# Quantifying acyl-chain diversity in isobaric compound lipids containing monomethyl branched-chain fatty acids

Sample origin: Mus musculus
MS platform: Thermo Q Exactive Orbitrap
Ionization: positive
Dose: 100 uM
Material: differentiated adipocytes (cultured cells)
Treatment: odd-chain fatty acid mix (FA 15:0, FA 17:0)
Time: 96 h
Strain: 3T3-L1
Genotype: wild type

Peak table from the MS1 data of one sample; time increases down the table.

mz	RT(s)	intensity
352.1819	174	6.2e5
483.3521	174	5.5e5
323.2421	174	4.8e5
562.7432	174	4.7e5
406.2521	174	4.6e5
492.3631	174	4.5e5
607.0949	174	4.4e5
687.3891	174	4.4e5
426.3045	174	4.3e5
450.3570	174	4.1e5
550.2323	174	4.1e5
477.3794	174	4.0e5
915.1524	174	3.5e5
681.4942	175	1.4e6
579.9279	175	4.5e5
616.1135	175	4.0e5
528.7202	175	3.6e5
630.4595	176	9.9e5
812.5837	176	4.4e5
602.4485	177	5.7e5
354.2843	177	5.6e5
412.3264	177	4.2e5
863.6166	177	3.5e5
436.3415	178	3.4e6
710.5154	178	9.3e5
761.5489	178	7.7e5
579.4260	178	7.1e5
456.3521	178	6.2e5
550.4052	178	6.1e5
382.2946	178	4.9e5
294.2422	178	4.7e5
499.3708	178	4.1e5
660.4917	178	3.7e5
674.5064	179	1.9e6
460.2685	179	4.1e5
288.2891	180	1.6e6
654.4206	180	8.3e5
659.4809	180	6.9e5
378.3207	180	4.5e5
528.3912	180	3.8e5
739.5374	180	3.7e5
437.3450	181	9.6e5
608.4475	181	4.7e5
577.7435	181	4.4e5
688.5014	182	3.7e5
790.5908	183	6.3e5
339.1536	183	4.4e5
514.3951	183	3.7e5
314.2683	183	3.5e5
334.2945	184	6.8e5
359.3261	185	4.6e5
437.3727	186	4.3e5
298.2735	187	8.9e5
361.3418	187	7.5e5
290.2684	187	4.3e5
338.2660	188	8.1e5
452.3212	188	3.6e5
316.2841	191	5.8e5
336.2503	192	4.2e5
624.4102	193	4.9e5
674.4836	193	4.3e5
332.3307	202	1.1e6
388.2115	204	4.4e5
399.2502	225	6.7e5
280.2632	229	1.5e6
267.1716	229	2.2e6
320.2556	229	4.0e5
211.1092	230	3.8e5
296.2581	233	1.0e6
279.0932	246	4.3e5
279.0932	267	4.6e5
494.3239	272	3.9e6
848.7696	272	3.8e5
544.3396	292	3.9e5
330.3362	302	1.3e6
343.3314	308	2.2e6
298.2737	308	2.1e6
280.2632	308	1.9e6
320.2556	308	5.9e5
520.3396	308	4.6e5
508.3396	334	1.3e6
530.2876	338	5.9e5
345.1943	369	1.8e6
283.2240	371	3.0e6
413.2657	371	8.9e5
551.4450	371	5.7e5
413.1818	372	5.3e5
242.2839	387	9.1e5
346.3310	400	7.8e5
523.3586	427	5.1e5
522.3553	429	1.8e6
360.3620	429	8.0e5
496.3396	436	1.2e6
272.2580	452	8.0e5
529.3989	466	3.8e5
682.3625	467	2.7e6
637.3045	467	1.1e6
654.3311	467	8.3e5
724.4093	467	4.2e5
738.4249	467	4.1e5
420.3312	480	8.0e5
448.3626	480	7.1e5
298.3464	486	1.0e6
260.1930	526	9.7e5
301.2366	527	1.4e6
332.2786	527	1.6e6
241.1792	527	1.3e6
346.2942	527	1.2e6
374.3255	527	8.4e5
317.2579	527	7.2e5
388.3411	529	4.9e5
362.3158	531	5.7e5
353.2081	544	4.6e5
510.3544	558	7.1e5
438.2969	558	4.5e5
355.4119	597	1.9e6
848.7685	639	3.5e5
374.3620	644	3.0e6
650.4380	654	4.1e5
370.4036	663	8.0e5
848.7685	667	3.5e5
354.3359	673	9.5e5
336.3254	673	5.6e5
399.3937	673	4.6e5
820.7372	673	3.6e5
848.7685	673	3.5e5
524.3703	682	2.3e6
820.7378	689	6.1e5
848.7690	689	5.7e5
822.7527	689	4.7e5
846.7536	689	3.8e5
382.4401	698	6.6e5
353.2657	704	5.4e5
410.4715	712	3.5e5
482.3236	716	5.7e5
848.7694	718	3.9e5
820.7383	718	3.9e5
848.7691	726	3.6e5
410.4714	734	4.5e5
848.7694	734	4.0e5
848.7693	742	3.5e5
848.7691	747	5.4e5
820.7381	747	4.6e5
822.7529	747	3.9e5
850.7837	747	3.9e5
368.4244	750	6.0e5
848.7692	750	4.6e5
820.7379	750	4.5e5
822.7529	750	4.0e5
406.2523	751	4.1e5
343.2837	759	4.2e5
848.7690	762	3.7e5
820.7381	767	4.3e5
848.7695	767	4.3e5
822.7534	767	3.8e5
820.7377	773	8.4e5
822.7530	773	7.9e5
848.7689	773	7.9e5
850.7838	773	5.1e5
846.7537	773	4.4e5
820.7377	775	1.1e6
848.7686	775	1.0e6
822.7528	775	1.0e6
850.7834	775	7.2e5
846.7537	775	5.3e5
818.7228	775	4.3e5
876.7996	775	4.1e5
848.7686	784	5.4e5
822.7526	784	4.8e5
820.7374	784	4.8e5
850.7836	784	3.9e5
820.7372	788	1.6e6
848.7681	788	1.6e6
822.7521	788	1.5e6
850.7829	788	1.0e6
846.7530	788	7.9e5
876.7993	788	6.1e5
818.7220	788	5.9e5
874.7843	788	4.7e5
794.7213	788	4.3e5
792.7059	788	3.5e5
848.7686	792	6.3e5
822.7526	792	5.5e5
820.7376	792	5.5e5
850.7833	792	4.3e5
848.7688	793	5.5e5
822.7529	793	5.1e5
820.7379	793	4.9e5
850.7834	793	3.8e5
848.7687	797	6.4e5
822.7530	797	5.4e5
820.7377	797	5.4e5
850.7834	797	4.2e5
431.3836	801	3.8e5
820.7372	802	2.7e6
822.7521	802	2.7e6
848.7681	802	2.7e6
850.7826	802	1.8e6
846.7529	802	1.4e6
818.7220	802	9.8e5
876.7994	802	9.8e5
874.7841	802	7.6e5
794.7213	802	7.3e5
792.7060	802	5.7e5
796.7355	802	3.5e5
848.7689	805	4.9e5
822.7530	805	4.6e5
820.7377	805	4.0e5
820.7374	808	1.5e6
822.7524	808	1.4e6
848.7684	808	1.4e6
850.7831	808	1.0e6
846.7532	808	7.8e5
876.7995	808	6.4e5
818.7222	808	5.3e5
874.7847	808	4.4e5
794.7214	808	4.1e5
408.3098	818	4.0e5
820.7373	820	2.4e6
848.7682	820	2.2e6
822.7522	820	2.2e6
850.7830	820	1.5e6
846.7532	820	1.2e6
818.7221	820	9.2e5
876.7994	820	7.8e5
794.7212	820	6.2e5
792.7059	820	5.9e5
874.7846	820	5.7e5
825.6929	820	3.6e5
407.2553	821	4.6e5
848.7687	825	1.1e6
820.7375	825	1.1e6
822.7524	825	1.0e6
850.7834	825	8.2e5
846.7533	825	5.4e5
876.7998	825	4.8e5
818.7221	825	3.9e5
236.0831	828	6.6e5
363.2520	828	5.2e5
410.4711	830	4.5e5
821.7408	830	4.5e5
700.4510	830	4.2e5
410.4710	833	2.3e6
820.7372	833	1.4e6
822.7525	833	1.2e6
848.7689	833	1.1e6
850.7834	833	7.4e5
846.7533	833	6.2e5
818.7219	833	5.9e5
354.4084	833	4.5e5
794.7214	833	4.2e5
732.5519	833	3.8e5
876.8001	833	3.8e5
792.7062	833	3.8e5
410.4711	837	3.9e5
438.5021	841	7.9e5
820.7375	842	7.0e5
848.7685	842	6.9e5
822.7527	842	6.4e5
850.7834	842	4.7e5
678.4696	844	6.9e5
848.7685	849	8.6e5
822.7526	849	8.3e5
820.7374	849	8.0e5
850.7833	849	5.6e5
846.7532	849	4.1e5
822.7524	858	8.4e5
848.7683	858	8.2e5
820.7375	858	7.4e5
850.7834	858	5.8e5
846.7531	858	3.8e5
820.7370	861	1.9e6
822.7522	861	1.8e6
848.7682	861	1.8e6
850.7832	861	1.1e6
846.7527	861	9.8e5
818.7218	861	7.8e5
876.7991	861	6.5e5
794.7210	861	5.9e5
874.7841	861	5.0e5
792.7056	861	4.4e5
822.7525	864	1.3e6
820.7373	864	1.3e6
848.7682	864	1.3e6
850.7828	864	9.8e5
846.7528	864	6.7e5
876.7993	864	5.4e5
818.7216	864	4.3e5
874.7840	864	3.9e5
794.7207	864	3.6e5
822.7522	867	2.5e6
820.7370	867	2.5e6
848.7680	867	2.3e6
850.7827	867	1.8e6
846.7528	867	1.2e6
818.7219	867	9.3e5
876.7990	867	8.3e5
794.7212	867	8.0e5
874.7842	867	7.1e5
792.7059	867	4.4e5
796.7355	867	3.9e5
438.3472	873	1.4e6
822.7518	874	4.2e6
820.7367	874	4.1e6
848.7674	874	3.8e6
850.7824	874	2.3e6
393.2890	874	2.1e6
846.7524	874	1.8e6
406.2520	874	1.6e6
818.7215	874	1.6e6
876.7989	874	1.2e6
794.7207	874	1.2e6
874.7837	874	1.1e6
261.1478	874	4.4e5
391.2567	874	3.5e5
822.7523	876	9.9e5
848.7680	876	9.2e5
821.7402	876	6.0e5
846.7527	876	5.2e5
851.7870	876	3.9e5
876.7989	876	3.6e5
820.7370	877	1.0e6
850.7826	877	6.3e5
849.7721	877	5.4e5
818.7214	877	4.7e5
824.7661	877	3.8e5
822.7524	879	8.1e5
820.7369	879	7.9e5
848.7684	879	7.8e5
850.7831	879	5.8e5
876.7997	879	3.5e5
846.7526	883	3.6e6
818.7215	883	3.6e6
850.7820	883	3.3e6
794.7207	883	2.5e6
792.7056	883	2.1e6
876.7984	883	1.7e6
874.7836	883	1.6e6
796.7357	883	9.7e5
834.7522	883	8.1e5
410.4710	883	5.6e5
836.7675	883	5.2e5
808.7364	883	5.0e5
862.7832	883	4.8e5
663.4521	883	4.6e5
549.4862	883	4.4e5
829.7965	883	4.3e5
850.7826	887	3.0e6
846.7531	887	2.2e6
818.7218	887	1.7e6
876.7992	887	1.6e6
794.7214	887	1.3e6
874.7841	887	1.2e6
792.7059	887	9.3e5
796.7355	887	6.4e5
836.7681	887	5.3e5
834.7530	887	3.8e5
808.7368	887	3.7e5
820.7373	892	2.3e6
822.7526	892	2.2e6
848.7684	892	2.1e6
850.7833	892	1.6e6
846.7532	892	1.1e6
818.7221	892	8.4e5
876.7995	892	7.6e5
874.7846	892	6.9e5
794.7218	892	6.4e5
792.7061	892	4.6e5
259.1898	893	5.0e5
393.2960	895	1.2e6
371.3148	895	3.1e6
416.3724	895	2.5e6
792.7061	895	4.3e5
822.7525	895	2.3e6
848.7686	895	2.1e6
820.7374	895	2.1e6
850.7832	895	1.6e6
846.7534	895	9.9e5
876.7997	895	8.0e5
818.7221	895	7.5e5
874.7845	895	5.9e5
794.7218	895	5.6e5
822.7523	902	2.5e6
820.7372	902	2.4e6
848.7683	902	2.3e6
850.7830	902	1.7e6
846.7530	902	1.2e6
876.7992	902	9.7e5
818.7219	902	9.0e5
794.7216	902	7.4e5
874.7842	902	6.6e5
792.7060	902	4.7e5
820.7373	904	3.2e6
822.7524	904	3.1e6
848.7682	904	2.9e6
850.7829	904	1.9e6
846.7530	904	1.5e6
818.7218	904	1.2e6
876.7996	904	1.2e6
794.7214	904	9.1e5
